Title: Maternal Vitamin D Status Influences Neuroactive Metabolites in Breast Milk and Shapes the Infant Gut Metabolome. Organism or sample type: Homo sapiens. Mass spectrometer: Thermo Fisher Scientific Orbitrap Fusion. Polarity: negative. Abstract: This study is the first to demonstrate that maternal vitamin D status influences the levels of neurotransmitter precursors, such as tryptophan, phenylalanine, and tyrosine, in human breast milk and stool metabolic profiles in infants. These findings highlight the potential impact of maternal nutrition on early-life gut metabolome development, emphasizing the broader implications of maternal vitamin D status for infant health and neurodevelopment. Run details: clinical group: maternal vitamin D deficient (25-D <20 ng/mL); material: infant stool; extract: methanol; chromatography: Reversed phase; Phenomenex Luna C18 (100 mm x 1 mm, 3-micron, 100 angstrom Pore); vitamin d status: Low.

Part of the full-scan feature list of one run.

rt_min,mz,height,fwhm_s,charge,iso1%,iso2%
22.69,526.3515,4.7e4,12,-,-,-
22.70,112.9855,7.5e4,11,-,-,-
22.71,117.9286,5.0e4,3,-,-,-
22.76,233.1547,7.7e4,13,-,-,-
22.76,524.3358,4.4e4,11,-,-,-
22.77,430.1984,3.8e4,36,1,15,-
22.79,112.9855,7.9e4,6,-,-,-
22.79,144.9234,5.6e4,19,-,-,-
22.79,117.0192,5.0e4,4,-,-,-
22.81,459.1694,9.3e4,66,-,-,-
22.81,362.9556,2.8e4,15,-,-,-
22.83,117.0192,4.8e4,3,-,-,-
22.86,115.9206,5.2e4,3,-,-,-
22.86,114.9340,2.4e4,303,-,-,-
22.87,100.9335,3.6e4,24,-,-,-
22.88,362.9829,2.5e4,13,-,-,-
22.91,115.9206,5.1e4,5,-,-,-
22.92,557.2421,4.0e4,23,1,29,-
22.93,117.9286,5.7e4,16,-,-,-
22.94,278.1176,2.4e4,18,-,-,-
22.95,370.2958,2.8e4,9,-,-,-
22.98,144.9234,6.1e4,14,-,-,-
22.98,145.0506,3.2e4,14,-,-,-
22.98,243.1966,2.2e4,11,1,19,-
22.99,115.9206,5.3e4,7,-,-,-
22.99,117.0192,5.2e4,5,-,-,-
23.01,414.1226,2.5e4,21,-,-,-
23.01,117.9286,5.3e4,2,-,-,-
23.04,117.9286,5.7e4,5,-,-,-
23.05,362.9551,2.2e4,3,-,-,-
23.07,112.9855,7.9e4,11,-,-,-
23.07,512.2688,1.3e5,29,1,29,5
23.07,543.2635,6.2e4,19,1,29,-
23.07,115.9206,5.5e4,9,-,-,-
23.07,625.3436,4.4e4,11,-,-,-
23.08,117.0192,5.0e4,3,-,-,-
23.09,443.1380,2.5e4,17,-,-,-
23.10,591.3898,8.4e4,75,1,35,9
23.12,495.3328,6.4e4,10,-,-,-
23.13,117.0192,4.9e4,8,-,-,-
